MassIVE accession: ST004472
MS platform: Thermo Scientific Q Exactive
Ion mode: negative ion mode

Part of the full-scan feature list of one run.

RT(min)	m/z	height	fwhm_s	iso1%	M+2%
1.03	236.953	7.0e5	3	-	-
1.03	235.953	4.0e5	4	-	-
1.03	195.906	3.9e5	3	-	-
1.03	158.939	3.8e5	3	-	-
1.03	272.883	2.4e5	3	-	-
1.03	133.014	2.0e5	4	-	-
1.03	78.959	1.9e5	3	-	-
1.03	178.972	1.4e5	3	-	-
1.03	192.911	1.3e5	3	-	-
1.03	88.988	1.1e5	4	-	-
1.03	196.903	1.1e5	3	-	-
1.03	169.834	9.7e4	4	-	-
1.03	153.868	9.1e4	3	-	-
1.04	143.915	6.8e5	4	-	-
1.04	132.868	3.0e5	7	-	-
1.04	213.880	1.2e5	3	-	-
1.04	167.836	9.3e4	4	-	-
1.04	134.865	2.4e5	7	-	-
1.14	143.915	1.1e5	3	-	-
1.16	241.001	1.3e5	30	-	-
1.20	132.868	2.6e5	3	-	-
1.20	134.865	2.1e5	2	-	-
1.25	132.868	3.8e5	2	-	-
1.25	134.865	3.4e5	2	-	-
1.27	99.926	1.3e5	3	-	-
1.31	276.931	1.3e5	31	-	-
1.40	179.038	1.4e5	9	-	-
1.46	79.957	1.0e5	50	-	-
1.48	95.952	5.7e5	50	-	-
1.48	118.918	1.3e5	39	-	-
1.48	80.917	1.2e5	53	-	-
1.48	78.919	1.0e5	52	-	-
1.49	186.103	6.6e5	96	12	-
1.49	356.171	1.8e5	49	-	-
1.50	208.934	4.1e5	43	-	-
1.50	235.953	3.8e5	39	-	-
1.50	210.931	1.6e5	41	-	-
1.50	258.921	9.6e4	32	-	-
1.51	144.045	5.1e5	53	-	-
1.51	112.955	3.1e5	50	-	-
1.51	300.968	1.9e5	42	-	-
1.51	336.898	1.6e5	31	25	13
1.51	221.104	1.4e5	63	-	-
1.51	154.947	1.2e5	41	-	-
1.51	312.908	9.5e4	32	26	41
1.56	105.038	1.0e5	28	-	-
1.56	116.071	3.2e5	33	-	-
1.56	143.071	1.1e5	31	-	-
1.58	130.087	6.4e5	32	6	-
1.58	101.024	1.5e5	36	-	-
1.58	111.020	1.4e5	33	-	-
1.58	75.008	7.1e5	34	-	-
1.58	134.047	4.5e5	38	-	-
1.58	115.040	4.0e5	34	6	-
1.85	122.975	1.1e5	50	-	-
1.92	300.140	9.1e4	8	37	-
1.93	736.137	3.1e5	11	50	17
1.93	498.929	1.1e5	10	12	-
1.94	666.058	7.4e5	12	45	14
1.94	273.127	4.8e5	7	31	-
1.94	500.101	1.9e5	8	30	-
1.94	509.329	1.1e5	14	33	-
1.94	307.129	1.0e5	8	36	-
1.94	268.041	1.0e5	8	-	-
1.94	100.946	1.2e5	11	-	-
1.95	98.949	3.6e5	11	-	-
1.96	302.137	1.1e5	7	-	-
1.96	301.093	9.5e4	6	35	-
1.96	321.043	1.1e5	8	-	-
1.97	259.111	2.6e5	6	-	-
1.97	295.129	3.4e5	5	27	-
1.98	308.137	4.0e5	7	-	-
1.98	239.067	1.4e5	13	-	-
1.99	280.116	2.0e5	6	-	-
1.99	215.997	1.4e5	14	-	-
1.99	287.114	1.2e5	7	40	-
2.00	421.226	2.0e5	12	26	-
2.00	305.049	1.9e5	10	18	-
2.00	337.205	1.7e5	7	19	-
2.00	307.194	1.6e5	11	20	-
2.00	308.639	1.4e5	6	-	-
2.00	323.189	1.3e5	8	-	-
2.00	267.143	1.1e5	10	-	-
2.00	505.335	1.0e5	8	38	-
2.00	289.129	4.1e5	7	30	-
2.00	288.122	3.2e5	7	35	-
2.00	105.920	2.5e5	16	-	-
2.00	479.319	1.8e5	9	32	-
2.00	307.111	1.5e5	12	30	-
2.00	534.301	1.3e5	9	-	-
2.00	308.001	1.0e5	58	-	-
2.00	506.270	9.4e4	8	32	-
2.01	295.111	2.8e5	9	33	-
2.01	279.163	2.3e5	10	-	-
2.01	317.142	1.0e5	7	30	-
2.01	294.122	9.5e4	10	-	-
2.01	300.122	9.1e4	6	45	-
2.02	281.124	4.8e5	6	26	-
2.02	381.231	1.2e5	8	-	-
2.02	103.921	1.2e5	15	-	-
